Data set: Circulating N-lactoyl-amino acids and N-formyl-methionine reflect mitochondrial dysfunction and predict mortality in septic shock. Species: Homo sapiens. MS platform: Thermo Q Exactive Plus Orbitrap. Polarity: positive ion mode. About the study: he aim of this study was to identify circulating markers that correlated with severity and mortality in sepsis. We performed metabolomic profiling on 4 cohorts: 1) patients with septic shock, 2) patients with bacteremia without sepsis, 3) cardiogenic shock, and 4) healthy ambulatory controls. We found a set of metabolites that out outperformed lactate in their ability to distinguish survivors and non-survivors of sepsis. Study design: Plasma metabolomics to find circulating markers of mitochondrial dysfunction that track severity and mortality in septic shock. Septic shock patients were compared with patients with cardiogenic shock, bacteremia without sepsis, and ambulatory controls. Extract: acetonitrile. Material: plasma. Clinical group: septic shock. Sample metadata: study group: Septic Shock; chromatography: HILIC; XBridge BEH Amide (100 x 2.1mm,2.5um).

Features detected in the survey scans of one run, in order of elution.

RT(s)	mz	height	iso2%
380	367.991	1.2e5	-
380	445.010	1.2e5	-
380	779.029	1.2e5	-
380	288.088	1.1e5	-
380	163.060	1.0e5	-
380	197.053	9.4e4	-
380	343.124	9.3e4	-
380	144.066	8.6e4	-
381	176.103	9.6e5	-
381	155.043	4.1e5	-
381	219.048	3.5e5	-
381	353.023	3.0e5	-
381	165.051	2.6e5	-
381	159.113	2.3e5	-
381	375.005	2.0e5	-
381	109.060	1.9e5	-
381	217.155	1.8e5	-
381	187.071	1.6e5	-
381	263.056	1.5e5	-
381	263.088	1.4e5	-
381	289.072	1.3e5	-
381	185.032	1.2e5	-
381	203.103	1.2e5	-
381	271.090	1.1e5	-
381	261.077	1.0e5	-
381	209.073	9.4e4	-
382	376.142	8.6e5	-
382	249.119	2.5e5	-
382	261.108	2.0e5	-
382	264.090	1.7e5	-
382	214.059	1.1e5	-
382	330.098	7.9e4	-
383	157.080	1.5e6	44
383	359.124	2.7e5	-
383	157.074	2.5e5	-
383	365.174	2.3e5	-
383	95.060	1.5e5	-
383	430.162	1.4e5	-
383	93.045	1.0e5	-
383	170.100	9.1e4	-
383	82.052	8.8e4	-
383	501.199	8.0e4	-
385	144.102	6.3e5	-
385	274.910	5.9e5	-
385	318.900	3.0e5	-
385	263.124	1.5e5	-
385	380.875	1.2e5	-
385	246.080	9.0e4	-
385	424.864	7.6e4	-
385	145.134	7.4e4	-
386	257.075	3.8e5	-
386	257.062	1.5e5	-
386	279.056	1.4e5	-
386	301.039	7.9e4	-
387	349.111	3.9e5	-
387	191.066	3.7e5	-
387	194.033	3.5e5	11
387	111.055	2.3e5	-
387	232.129	1.6e5	-
387	245.113	1.4e5	-
387	108.056	1.3e5	-
387	213.048	1.2e5	-
387	399.128	1.2e5	-
387	304.151	9.5e4	-
387	250.892	9.0e4	-
387	285.119	8.8e4	-
387	386.124	8.4e4	-
387	288.004	7.6e4	-
388	124.087	8.0e5	-
388	88.076	3.6e5	-
388	360.150	2.9e5	-
388	392.116	2.3e5	-
388	371.187	2.2e5	-
388	337.153	1.8e5	-
388	102.055	1.8e5	-
388	395.117	1.2e5	-
388	375.099	7.5e4	-
388	89.042	7.5e4	-
390	122.081	9.0e5	-
390	368.002	1.7e5	-
390	145.097	1.5e5	-
391	346.020	7.0e5	-
391	320.035	4.3e5	-
391	75.055	3.5e5	-
391	204.913	2.5e5	-
391	365.203	2.2e5	-
391	246.924	1.9e5	-
391	260.075	1.6e5	-
391	371.223	7.5e4	-
393	137.983	1.3e6	-
393	263.088	5.1e5	-
393	257.933	4.9e5	-
393	183.965	4.3e5	-
393	413.035	4.2e5	-
393	307.114	3.7e5	-
393	238.092	3.5e5	-
393	252.977	3.2e5	-
393	240.906	3.2e5	-
393	330.599	3.0e5	-
393	274.093	2.7e5	-
393	286.104	2.5e5	-
393	292.103	2.5e5	-
393	106.050	2.3e5	-
393	364.171	2.0e5	-
393	171.076	2.0e5	-
393	144.982	1.9e5	-
393	250.038	1.9e5	-
393	149.056	1.2e5	-
393	236.090	1.2e5	-
393	348.071	9.4e4	-
393	132.077	7.9e4	-
393	135.096	7.7e4	-
394	241.070	1.3e6	-
394	382.837	6.5e5	-
394	435.017	4.3e5	19
394	205.082	3.0e5	-
394	278.862	3.0e5	-
394	158.913	2.6e5	-
394	292.114	2.5e5	-
394	192.050	2.1e5	-
394	144.934	2.0e5	-
394	377.881	1.9e5	-
394	278.098	1.8e5	-
394	264.884	1.7e5	-
394	454.156	1.7e5	-
394	146.045	1.5e5	-
394	242.067	1.4e5	-
394	656.201	1.2e5	-
394	497.830	1.0e5	-
394	130.086	1.0e5	-
394	384.832	8.4e4	-
394	115.050	7.5e4	-
395	172.072	7.3e5	-
395	502.787	2.7e5	-
395	456.998	2.4e5	-
395	205.118	2.0e5	-
395	398.811	1.5e5	-
395	309.130	1.2e5	-
395	128.071	1.1e5	-
395	331.077	1.1e5	-
395	194.103	1.0e5	-
395	217.082	1.0e5	-
395	554.966	9.1e4	-
395	332.145	8.9e4	-
395	305.098	8.4e4	-
395	518.760	8.1e4	-
395	674.915	7.6e4	-
397	164.921	1.4e6	-
397	191.103	9.9e5	-
397	84.044	6.9e5	-
397	284.870	3.6e5	-
397	231.098	3.0e5	-
397	180.087	2.0e5	-
397	306.852	2.0e5	-
397	404.819	1.9e5	-
397	133.061	1.8e5	-
397	180.894	1.6e5	-
397	169.085	1.5e5	-
397	247.129	1.2e5	-
397	350.156	1.0e5	-
397	98.071	9.0e4	-
397	524.768	8.5e4	-
397	89.035	7.8e4	-
397	300.844	7.5e4	-
398	118.086	1.6e6	-
398	122.081	1.3e6	-
398	196.118	1.2e6	-
398	128.954	1.0e6	-
398	124.087	8.5e5	-
398	129.066	6.2e5	-
398	114.091	5.2e5	-
398	116.071	4.7e5	-
398	75.055	4.3e5	-
398	104.071	3.5e5	-
398	157.074	2.2e5	-
398	233.113	2.2e5	-
398	157.061	2.0e5	-
398	204.913	2.0e5	-
398	125.071	1.9e5	-
398	286.140	1.9e5	-
398	246.924	1.5e5	-
398	171.090	1.4e5	-
398	95.060	1.3e5	-
398	90.055	1.2e5	-
398	169.059	1.2e5	-
398	221.077	1.1e5	-
398	256.300	8.8e4	-
398	109.076	8.3e4	-
398	136.062	7.8e4	-
398	271.104	7.5e4	-
399	177.087	7.6e5	-
399	132.067	4.1e5	-
399	131.081	2.2e5	-
399	481.132	2.0e5	-
399	318.129	1.8e5	-
399	100.076	1.1e5	-
399	72.081	7.3e4	-
400	203.139	4.8e5	-
400	607.157	4.2e5	-
400	86.060	3.9e5	-
